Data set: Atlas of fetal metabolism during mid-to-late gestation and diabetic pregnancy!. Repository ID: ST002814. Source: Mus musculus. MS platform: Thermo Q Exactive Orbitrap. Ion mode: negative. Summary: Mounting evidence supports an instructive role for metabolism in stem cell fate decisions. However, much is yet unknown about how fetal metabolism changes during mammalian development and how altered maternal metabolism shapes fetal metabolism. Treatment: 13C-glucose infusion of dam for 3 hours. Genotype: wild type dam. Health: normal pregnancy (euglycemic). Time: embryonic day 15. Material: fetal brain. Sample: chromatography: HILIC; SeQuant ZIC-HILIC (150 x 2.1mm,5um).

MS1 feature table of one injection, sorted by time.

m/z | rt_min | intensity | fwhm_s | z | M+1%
159.0286 | 4.50 | 1.8e4 | 16 | - | -
77.0131 | 4.50 | 1.7e4 | 79 | - | -
160.0966 | 4.55 | 2.2e5 | 35 | 1 | 9
207.0764 | 4.55 | 1.7e5 | 29 | - | -
130.0910 | 4.55 | 9.3e4 | 35 | - | -
325.9666 | 4.55 | 7.9e4 | 22 | - | -
152.0210 | 4.55 | 7.9e4 | 13 | - | -
324.1656 | 4.55 | 7.2e4 | 22 | - | -
348.0903 | 4.55 | 6.8e4 | 35 | - | -
79.9556 | 4.55 | 6.7e4 | 53 | - | -
173.9830 | 4.55 | 5.2e4 | 25 | - | -
170.1003 | 4.55 | 4.2e4 | 79 | - | -
151.9505 | 4.55 | 4.1e4 | 35 | - | -
184.9865 | 4.55 | 3.8e4 | 107 | - | -
160.1240 | 4.55 | 3.7e4 | 32 | - | -
231.0978 | 4.55 | 3.7e4 | 35 | - | -
130.0654 | 4.55 | 3.6e4 | 41 | - | -
205.0900 | 4.55 | 3.5e4 | 12 | - | -
166.0777 | 4.55 | 3.4e4 | 29 | - | -
342.0128 | 4.55 | 3.4e4 | 22 | - | -
94.9892 | 4.55 | 3.1e4 | 72 | - | -
363.0892 | 4.55 | 3.1e4 | 22 | - | -
153.0005 | 4.55 | 2.9e4 | 25 | - | -
310.1290 | 4.55 | 2.6e4 | 50 | - | -
226.0743 | 4.55 | 2.5e4 | 22 | - | -
96.9834 | 4.55 | 2.3e4 | 135 | - | -
89.0174 | 4.60 | 1.5e5 | 15 | - | -
264.1083 | 4.60 | 1.5e5 | 35 | 1 | 19
158.1173 | 4.60 | 1.4e5 | 35 | - | -
130.1006 | 4.60 | 1.1e5 | 25 | - | -
372.1042 | 4.60 | 9.4e4 | 19 | - | -
169.0164 | 4.60 | 8.7e4 | 25 | - | -
130.0808 | 4.60 | 8.0e4 | 19 | - | -
301.9998 | 4.60 | 7.2e4 | 38 | - | -
343.0625 | 4.60 | 4.5e4 | 54 | - | -
370.0915 | 4.60 | 4.2e4 | 16 | - | -
350.0971 | 4.60 | 3.3e4 | 22 | - | -
130.0759 | 4.60 | 3.1e4 | 19 | - | -
386.1196 | 4.60 | 2.8e4 | 25 | - | -
220.1181 | 4.60 | 2.8e4 | 38 | - | -
144.0441 | 4.60 | 2.4e4 | 22 | - | -
264.0732 | 4.60 | 2.2e4 | 16 | - | -
286.0902 | 4.60 | 1.8e4 | 32 | - | -
322.1134 | 4.66 | 9.3e4 | 28 | - | -
151.9802 | 4.66 | 7.8e4 | 19 | - | -
411.1259 | 4.66 | 6.1e4 | 32 | - | -
131.0440 | 4.66 | 5.1e4 | 32 | - | -
118.0496 | 4.66 | 4.4e4 | 63 | - | -
204.1143 | 4.66 | 3.9e4 | 38 | - | -
152.0236 | 4.66 | 3.7e4 | 19 | - | -
308.0728 | 4.66 | 3.5e4 | 47 | - | -
166.0297 | 4.66 | 3.1e4 | 98 | - | -
94.9690 | 4.66 | 3.0e4 | 69 | - | -
159.0762 | 4.66 | 2.9e4 | 22 | - | -
142.9947 | 4.66 | 2.6e4 | 35 | - | -
241.1074 | 4.66 | 2.1e4 | 25 | - | -
202.1074 | 4.71 | 1.6e5 | 41 | - | -
130.0813 | 4.71 | 8.2e4 | 28 | - | -
196.0717 | 4.71 | 6.1e4 | 32 | - | -
281.0982 | 4.71 | 4.5e4 | 29 | - | -
158.0809 | 4.71 | 3.0e4 | 63 | - | -
182.9740 | 4.71 | 2.9e4 | 170 | - | -
283.0881 | 4.71 | 2.8e4 | 16 | - | -
137.0262 | 4.71 | 2.6e4 | 139 | - | -
136.0060 | 4.71 | 2.4e4 | 25 | - | -
168.0572 | 4.71 | 2.1e4 | 85 | - | -
339.1223 | 4.71 | 2.0e4 | 22 | - | -
256.0668 | 4.71 | 1.7e4 | 13 | - | -
235.9528 | 4.76 | 1.3e5 | 32 | - | -
176.0553 | 4.76 | 1.3e5 | 32 | 1 | 19
236.0041 | 4.76 | 1.3e5 | 38 | - | -
130.1244 | 4.76 | 1.1e5 | 32 | - | -
280.0779 | 4.76 | 9.7e4 | 19 | - | -
146.9647 | 4.76 | 5.3e4 | 19 | - | -
273.0759 | 4.76 | 3.4e4 | 25 | - | -
184.0969 | 4.76 | 3.2e4 | 28 | - | -
300.1194 | 4.76 | 3.0e4 | 19 | - | -
150.0158 | 4.76 | 2.9e4 | 28 | - | -
444.1977 | 4.76 | 2.8e4 | 19 | - | -
134.0810 | 4.76 | 2.6e4 | 25 | - | -
130.0961 | 4.76 | 2.5e4 | 22 | - | -
130.0939 | 4.76 | 2.4e4 | 19 | - | -
95.0036 | 4.76 | 2.3e4 | 32 | - | -
246.1088 | 4.76 | 2.1e4 | 22 | - | -
182.9425 | 4.76 | 1.9e4 | 38 | - | -
157.0152 | 4.82 | 1.4e5 | 28 | - | -
144.9741 | 4.82 | 7.8e4 | 54 | - | -
280.0854 | 4.82 | 5.6e4 | 32 | - | -
392.1123 | 4.82 | 4.6e4 | 19 | - | -
148.0891 | 4.82 | 3.7e4 | 19 | - | -
189.0870 | 4.82 | 3.6e4 | 25 | - | -
179.0656 | 4.82 | 3.3e4 | 32 | - | -
233.0206 | 4.82 | 2.9e4 | 16 | - | -
185.0920 | 4.82 | 2.1e4 | 44 | - | -
213.0772 | 4.82 | 2.1e4 | 129 | - | -
182.0483 | 4.82 | 2.0e4 | 13 | - | -
230.9854 | 4.82 | 1.6e4 | 113 | - | -
322.0081 | 4.87 | 1.9e5 | 25 | - | -
253.0494 | 4.87 | 9.8e4 | 28 | - | -
342.1220 | 4.87 | 7.7e4 | 16 | - | -
244.0310 | 4.87 | 5.8e4 | 19 | - | -
250.0674 | 4.87 | 5.4e4 | 22 | - | -
158.0186 | 4.87 | 5.0e4 | 28 | - | -
283.1327 | 4.87 | 4.7e4 | 25 | - | -
127.0499 | 4.87 | 4.2e4 | 25 | - | -
296.0729 | 4.87 | 3.9e4 | 22 | - | -
113.0253 | 4.87 | 3.7e4 | 25 | - | -
232.0253 | 4.87 | 3.1e4 | 22 | - | -
265.1223 | 4.87 | 2.3e4 | 13 | - | -
324.0046 | 4.87 | 2.2e4 | 16 | - | -
139.0500 | 4.87 | 1.9e4 | 16 | - | -
166.0605 | 4.87 | 1.9e4 | 63 | - | -
134.9718 | 4.87 | 1.8e4 | 35 | - | -
199.0712 | 4.87 | 1.7e4 | 22 | - | -
187.0965 | 4.87 | 1.7e4 | 32 | - | -
130.0132 | 4.87 | 1.6e4 | 22 | - | -
308.0806 | 4.87 | 1.4e4 | 19 | - | -
150.0382 | 4.92 | 1.8e5 | 22 | - | -
188.0352 | 4.92 | 7.9e4 | 25 | - | -
148.0613 | 4.92 | 5.1e4 | 25 | - | -
100.0390 | 4.92 | 3.8e4 | 35 | - | -
319.0763 | 4.92 | 3.6e4 | 19 | - | -
317.0998 | 4.92 | 2.7e4 | 22 | - | -
418.1821 | 4.92 | 2.5e4 | 59 | - | -
359.1309 | 4.92 | 2.4e4 | 19 | - | -
447.2084 | 4.92 | 2.4e4 | 28 | - | -
112.0390 | 4.92 | 1.8e4 | 22 | - | -
95.0237 | 4.92 | 1.7e4 | 16 | - | -
361.0370 | 4.92 | 1.7e4 | 13 | - | -
195.0434 | 4.97 | 2.0e5 | 25 | 1 | 15
74.0234 | 4.97 | 1.4e5 | 25 | - | -
182.9359 | 4.97 | 1.1e5 | 57 | - | -
390.1332 | 4.97 | 7.6e4 | 35 | - | -
146.0629 | 4.97 | 7.1e4 | 19 | - | -
147.9948 | 4.97 | 4.4e4 | 25 | - | -
390.1149 | 4.97 | 4.3e4 | 19 | - | -
209.0405 | 4.97 | 4.3e4 | 19 | - | -
210.0432 | 4.97 | 3.6e4 | 28 | - | -
406.1975 | 4.97 | 3.2e4 | 16 | - | -
82.0284 | 4.97 | 3.0e4 | 34 | - | -
266.0626 | 4.97 | 2.9e4 | 16 | - | -
182.0117 | 4.97 | 2.8e4 | 22 | - | -
148.0917 | 4.97 | 2.7e4 | 19 | - | -
94.9915 | 4.97 | 2.7e4 | 22 | - | -
374.1144 | 4.97 | 2.6e4 | 16 | - | -
231.0226 | 4.97 | 2.5e4 | 16 | - | -
272.0181 | 4.97 | 1.8e4 | 22 | - | -
327.9962 | 4.97 | 1.7e4 | 16 | - | -
84.0439 | 4.97 | 1.6e4 | 13 | - | -
312.1114 | 4.97 | 1.6e4 | 16 | - | -
94.9823 | 4.97 | 1.4e4 | 57 | - | -
143.0449 | 4.97 | 1.3e4 | 13 | - | -
320.1608 | 5.03 | 1.8e5 | 19 | 1 | 15
320.0103 | 5.03 | 1.7e5 | 19 | - | -
182.9879 | 5.03 | 9.7e4 | 41 | - | -
182.9558 | 5.03 | 8.3e4 | 188 | - | -
98.0234 | 5.03 | 7.9e4 | 38 | - | -
293.0985 | 5.03 | 6.2e4 | 19 | - | -
198.0536 | 5.03 | 5.9e4 | 22 | - | -
148.0226 | 5.03 | 5.6e4 | 22 | - | -
317.9946 | 5.03 | 5.4e4 | 19 | - | -
139.0135 | 5.03 | 4.4e4 | 25 | - | -
168.0266 | 5.03 | 4.3e4 | 28 | - | -
377.0469 | 5.03 | 4.2e4 | 19 | - | -
104.0339 | 5.03 | 4.1e4 | 25 | - | -
337.0877 | 5.03 | 3.7e4 | 28 | - | -
184.9321 | 5.03 | 3.7e4 | 60 | - | -
203.0494 | 5.03 | 3.6e4 | 22 | - | -
291.0829 | 5.03 | 2.7e4 | 16 | - | -
147.0417 | 5.03 | 2.4e4 | 16 | - | -
257.9241 | 5.03 | 1.8e4 | 91 | - | -
153.0294 | 5.03 | 1.8e4 | 16 | - | -
322.0593 | 5.03 | 1.8e4 | 16 | - | -
342.1428 | 5.03 | 1.6e4 | 13 | - | -
308.0568 | 5.03 | 1.5e4 | 25 | - | -
414.1696 | 5.08 | 1.6e5 | 22 | 1 | 19
429.1530 | 5.08 | 5.7e4 | 22 | - | -
265.0565 | 5.08 | 4.5e4 | 25 | - | -
203.0051 | 5.08 | 3.5e4 | 19 | - | -
209.0230 | 5.08 | 3.3e4 | 25 | - | -
241.0376 | 5.08 | 3.1e4 | 25 | - | -
116.0491 | 5.08 | 2.9e4 | 28 | - | -
357.1330 | 5.08 | 2.7e4 | 22 | - | -
203.0915 | 5.08 | 2.5e4 | 16 | - | -
134.0268 | 5.08 | 2.4e4 | 16 | - | -
524.2500 | 5.08 | 2.4e4 | 12 | - | -
372.1165 | 5.08 | 2.3e4 | 16 | - | -
283.0777 | 5.08 | 1.7e4 | 12 | - | -
199.0966 | 5.08 | 1.5e4 | 44 | - | -
185.0558 | 5.08 | 1.3e4 | 19 | - | -
137.0231 | 5.08 | 1.3e4 | 22 | - | -
320.0615 | 5.13 | 7.1e4 | 19 | - | -
176.0011 | 5.13 | 5.1e4 | 25 | - | -
206.0765 | 5.13 | 4.4e4 | 25 | - | -
407.1715 | 5.13 | 3.3e4 | 19 | - | -
124.9745 | 5.13 | 3.2e4 | 25 | - | -
253.0307 | 5.13 | 3.0e4 | 38 | - | -
350.1085 | 5.13 | 2.9e4 | 37 | - | -
216.0982 | 5.13 | 2.9e4 | 25 | - | -
436.1514 | 5.13 | 2.7e4 | 19 | - | -
340.1298 | 5.13 | 2.6e4 | 16 | - | -
392.1256 | 5.13 | 2.4e4 | 19 | - | -
185.0208 | 5.13 | 2.2e4 | 22 | - | -
197.9568 | 5.13 | 1.8e4 | 123 | - | -
255.0179 | 5.13 | 1.5e4 | 22 | - | -
114.9567 | 5.13 | 1.5e4 | 47 | - | -
338.0723 | 5.18 | 2.0e5 | 19 | 1 | 14
298.9559 | 5.18 | 1.3e5 | 22 | - | -
182.9907 | 5.18 | 1.1e5 | 31 | - | -
154.0496 | 5.18 | 6.7e4 | 28 | - | -
146.0646 | 5.18 | 6.1e4 | 22 | - | -
126.9036 | 5.18 | 4.9e4 | 22 | - | -
230.1026 | 5.18 | 4.8e4 | 28 | - | -
336.0567 | 5.18 | 4.8e4 | 19 | - | -
125.0053 | 5.18 | 4.4e4 | 19 | - | -
336.0775 | 5.18 | 3.8e4 | 16 | - | -
182.9297 | 5.18 | 3.6e4 | 34 | - | -
299.0072 | 5.18 | 3.4e4 | 25 | - | -
124.9530 | 5.18 | 3.4e4 | 22 | - | -
315.0384 | 5.18 | 3.1e4 | 12 | - | -
125.9895 | 5.18 | 2.4e4 | 19 | - | -
387.1162 | 5.18 | 2.3e4 | 12 | - | -
347.0361 | 5.18 | 1.8e4 | 16 | - | -
243.1455 | 5.18 | 1.6e4 | 19 | - | -
182.9377 | 5.23 | 1.0e5 | 35 | - | -
425.1087 | 5.23 | 9.4e4 | 19 | 1 | 22
155.0448 | 5.23 | 9.3e4 | 31 | - | -
344.0744 | 5.23 | 5.5e4 | 15 | - | -
347.0171 | 5.23 | 5.2e4 | 19 | - | -
346.0901 | 5.23 | 5.2e4 | 15 | - | -
184.9889 | 5.23 | 3.7e4 | 41 | - | -
180.0325 | 5.23 | 3.5e4 | 25 | - | -
166.0777 | 5.23 | 2.6e4 | 34 | - | -
368.0719 | 5.23 | 2.4e4 | 12 | - | -
346.0802 | 5.23 | 2.4e4 | 15 | - | -
94.9915 | 5.23 | 2.3e4 | 22 | - | -
264.0872 | 5.23 | 2.3e4 | 15 | - | -
182.0560 | 5.23 | 2.2e4 | 16 | - | -
376.9332 | 5.23 | 2.0e4 | 15 | - | -
203.1566 | 5.23 | 1.8e4 | 22 | - | -
186.9646 | 5.23 | 1.5e4 | 28 | - | -
250.1443 | 5.23 | 1.4e4 | 22 | - | -
199.1099 | 5.29 | 2.0e5 | 16 | - | -
315.0021 | 5.29 | 1.9e5 | 22 | - | -
389.0840 | 5.29 | 1.2e5 | 19 | - | -
183.0276 | 5.29 | 1.2e5 | 16 | - | -
325.0350 | 5.29 | 1.0e5 | 16 | - | -
403.1110 | 5.29 | 5.1e4 | 19 | - | -
404.1667 | 5.29 | 3.5e4 | 44 | - | -
121.0493 | 5.29 | 3.2e4 | 22 | - | -
224.0820 | 5.29 | 2.4e4 | 132 | - | -
187.0599 | 5.29 | 2.3e4 | 129 | - | -
458.9649 | 5.29 | 1.7e4 | 22 | - | -
447.0901 | 5.29 | 1.7e4 | 12 | - | -
185.1538 | 5.29 | 1.3e4 | 22 | - | -
303.0107 | 5.34 | 2.1e5 | 25 | - | -
390.0796 | 5.34 | 1.6e5 | 28 | 1 | 17
259.1295 | 5.34 | 1.2e5 | 31 | - | -
380.9879 | 5.34 | 1.1e5 | 31 | - | -
182.9549 | 5.34 | 8.0e4 | 78 | - | -
373.0533 | 5.34 | 7.8e4 | 28 | - | -
450.9791 | 5.34 | 7.3e4 | 28 | - | -
407.0676 | 5.34 | 6.6e4 | 19 | - | -
80.9729 | 5.34 | 6.4e4 | 25 | - | -
420.1268 | 5.34 | 6.3e4 | 28 | - | -
302.0144 | 5.34 | 5.5e4 | 25 | - | -
363.1054 | 5.34 | 5.5e4 | 25 | - | -
442.1224 | 5.34 | 5.3e4 | 22 | - | -
443.0456 | 5.34 | 3.6e4 | 22 | - | -
379.0148 | 5.34 | 3.4e4 | 56 | - | -
429.0493 | 5.34 | 3.3e4 | 19 | - | -
422.1431 | 5.34 | 3.3e4 | 25 | - | -
236.9927 | 5.34 | 3.0e4 | 22 | - | -
182.9471 | 5.34 | 2.9e4 | 75 | - | -
379.9917 | 5.34 | 2.7e4 | 28 | - | -
437.0381 | 5.34 | 2.5e4 | 12 | - | -
78.9572 | 5.34 | 2.4e4 | 35 | - | -
406.0723 | 5.34 | 2.4e4 | 12 | - | -
281.0513 | 5.34 | 1.9e4 | 15 | - | -
277.0144 | 5.34 | 1.6e4 | 12 | - | -
164.9538 | 5.34 | 1.2e4 | 76 | - | -
199.0073 | 5.39 | 2.1e5 | 25 | - | -
199.0290 | 5.39 | 1.5e5 | 22 | - | -
99.0072 | 5.39 | 1.4e5 | 22 | - | -
198.9611 | 5.39 | 1.4e5 | 22 | - | -
182.9348 | 5.39 | 1.2e5 | 19 | - | -
198.9645 | 5.39 | 1.1e5 | 22 | - | -
199.0640 | 5.39 | 9.3e4 | 19 | - | -
190.9886 | 5.39 | 9.2e4 | 19 | - | -
225.0331 | 5.39 | 7.3e4 | 28 | - | -
265.0090 | 5.39 | 6.8e4 | 31 | - | -
621.1085 | 5.39 | 5.3e4 | 19 | - | -
199.0245 | 5.39 | 5.2e4 | 28 | - | -
129.0016 | 5.39 | 5.1e4 | 22 | - | -
110.0345 | 5.39 | 4.7e4 | 28 | - | -
199.0748 | 5.39 | 4.3e4 | 28 | - | -
158.0276 | 5.39 | 4.3e4 | 28 | - | -
293.1139 | 5.39 | 4.2e4 | 28 | - | -
632.1508 | 5.39 | 3.7e4 | 19 | - | -
610.1690 | 5.39 | 3.7e4 | 22 | - | -
199.0560 | 5.39 | 3.2e4 | 19 | - | -
393.1159 | 5.39 | 3.2e4 | 22 | - | -
503.0551 | 5.39 | 2.9e4 | 19 | - | -
254.9947 | 5.39 | 2.6e4 | 25 | - | -
643.0900 | 5.39 | 2.5e4 | 15 | - | -
477.0586 | 5.39 | 2.3e4 | 12 | - | -
409.0741 | 5.39 | 2.3e4 | 22 | - | -
191.0369 | 5.39 | 2.1e4 | 28 | - | -
129.0121 | 5.39 | 1.9e4 | 35 | - | -
432.1060 | 5.39 | 1.9e4 | 25 | - | -
224.0369 | 5.39 | 1.9e4 | 15 | - | -
127.0387 | 5.39 | 1.8e4 | 35 | - | -
182.9801 | 5.39 | 1.6e4 | 35 | - | -
192.0323 | 5.44 | 1.6e5 | 54 | 1 | 14
146.0809 | 5.44 | 1.2e5 | 31 | - | -
157.0242 | 5.44 | 1.0e5 | 31 | - | -
129.0334 | 5.44 | 6.1e4 | 25 | - | -
157.0492 | 5.44 | 5.9e4 | 338 | - | -
369.0599 | 5.44 | 4.4e4 | 22 | - | -
399.0501 | 5.44 | 4.1e4 | 22 | - | -
264.0596 | 5.44 | 4.0e4 | 28 | - | -
261.0117 | 5.44 | 3.6e4 | 31 | - | -
402.1065 | 5.44 | 3.5e4 | 32 | - | -
113.0342 | 5.44 | 2.8e4 | 35 | - | -
297.0140 | 5.44 | 2.6e4 | 25 | - | -
411.0300 | 5.44 | 2.6e4 | 25 | - | -
184.8956 | 5.44 | 2.5e4 | 22 | - | -
105.9345 | 5.44 | 2.4e4 | 107 | - | -
318.9957 | 5.44 | 2.3e4 | 41 | - | -
373.1010 | 5.44 | 2.2e4 | 16 | - | -
381.0665 | 5.44 | 2.0e4 | 22 | - | -
349.0517 | 5.44 | 1.8e4 | 25 | - | -
94.9553 | 5.44 | 1.7e4 | 19 | - | -
453.1654 | 5.44 | 1.7e4 | 22 | - | -
127.0751 | 5.44 | 1.6e4 | 38 | - | -
464.1035 | 5.44 | 1.6e4 | 12 | - | -
152.0704 | 5.44 | 1.6e4 | 82 | - | -
86.0234 | 5.44 | 1.6e4 | 35 | - | -
395.0351 | 5.44 | 1.5e4 | 22 | - | -
129.9989 | 5.44 | 1.5e4 | 54 | - | -
261.1490 | 5.44 | 1.3e4 | 16 | - | -
621.2120 | 5.44 | 1.3e4 | 19 | - | -
381.0303 | 5.49 | 1.5e5 | 53 | 1 | 16
171.0651 | 5.49 | 1.4e5 | 35 | - | -
190.9914 | 5.49 | 1.2e5 | 22 | - | -
191.0479 | 5.49 | 1.2e5 | 22 | - | -
190.9499 | 5.49 | 1.0e5 | 25 | - | -
191.0093 | 5.49 | 9.3e4 | 22 | - | -
199.0444 | 5.49 | 7.3e4 | 31 | - | -
391.0320 | 5.49 | 7.2e4 | 19 | - | -
129.0028 | 5.49 | 6.8e4 | 22 | - | -
116.0845 | 5.49 | 5.2e4 | 19 | - | -
413.0459 | 5.49 | 4.1e4 | 19 | - | -
190.9835 | 5.49 | 3.9e4 | 35 | - | -
191.0068 | 5.49 | 3.5e4 | 22 | - | -
465.0880 | 5.49 | 2.9e4 | 16 | - | -
363.0738 | 5.49 | 2.9e4 | 19 | - | -
451.0920 | 5.49 | 2.4e4 | 12 | - | -
191.0005 | 5.49 | 1.7e4 | 31 | - | -
324.9927 | 5.49 | 1.6e4 | 22 | - | -
185.0420 | 5.49 | 1.6e4 | 13 | - | -
286.9909 | 5.49 | 1.4e4 | 22 | - | -
435.0883 | 5.54 | 1.3e5 | 22 | 1 | 16
199.1122 | 5.54 | 1.2e5 | 38 | - | -
371.9737 | 5.54 | 8.1e4 | 44 | - | -
116.0574 | 5.54 | 5.7e4 | 19 | - | -
364.9842 | 5.54 | 4.9e4 | 50 | - | -
116.0747 | 5.54 | 4.5e4 | 19 | - | -
213.0008 | 5.54 | 4.5e4 | 35 | - | -
388.0805 | 5.54 | 4.3e4 | 31 | - | -
450.9470 | 5.54 | 3.1e4 | 41 | - | -
261.0055 | 5.54 | 3.0e4 | 32 | - | -
116.0739 | 5.54 | 2.9e4 | 19 | - | -
217.0149 | 5.54 | 2.9e4 | 32 | - | -
412.1088 | 5.54 | 2.7e4 | 38 | - | -
210.0796 | 5.54 | 2.1e4 | 82 | - | -
236.0593 | 5.54 | 2.1e4 | 19 | - | -
243.0746 | 5.54 | 1.7e4 | 22 | - | -
131.0701 | 5.54 | 1.6e4 | 25 | - | -
223.0273 | 5.54 | 1.5e4 | 19 | - | -
305.0012 | 5.54 | 1.4e4 | 22 | - | -
191.0893 | 5.60 | 1.3e5 | 22 | - | -
183.0299 | 5.60 | 1.1e5 | 47 | - | -
191.0103 | 5.60 | 9.6e4 | 38 | - | -
129.0568 | 5.60 | 6.7e4 | 35 | - | -
187.0963 | 5.60 | 6.5e4 | 28 | - | -
433.1218 | 5.60 | 5.5e4 | 19 | - | -
185.0269 | 5.60 | 3.3e4 | 66 | - | -
191.0547 | 5.60 | 3.2e4 | 19 | - | -
454.1491 | 5.60 | 2.9e4 | 22 | - | -
166.1106 | 5.60 | 2.3e4 | 85 | - | -
326.9833 | 5.60 | 1.8e4 | 19 | - | -
159.0290 | 5.60 | 1.7e4 | 31 | - | -
442.9613 | 5.60 | 1.5e4 | 22 | - | -
376.1176 | 5.65 | 6.7e4 | 41 | - | -
116.0368 | 5.65 | 5.6e4 | 22 | - | -
128.9787 | 5.65 | 5.1e4 | 53 | - | -
129.0130 | 5.65 | 3.4e4 | 53 | - | -
343.0525 | 5.65 | 3.3e4 | 16 | - | -
433.1929 | 5.65 | 3.3e4 | 29 | - | -
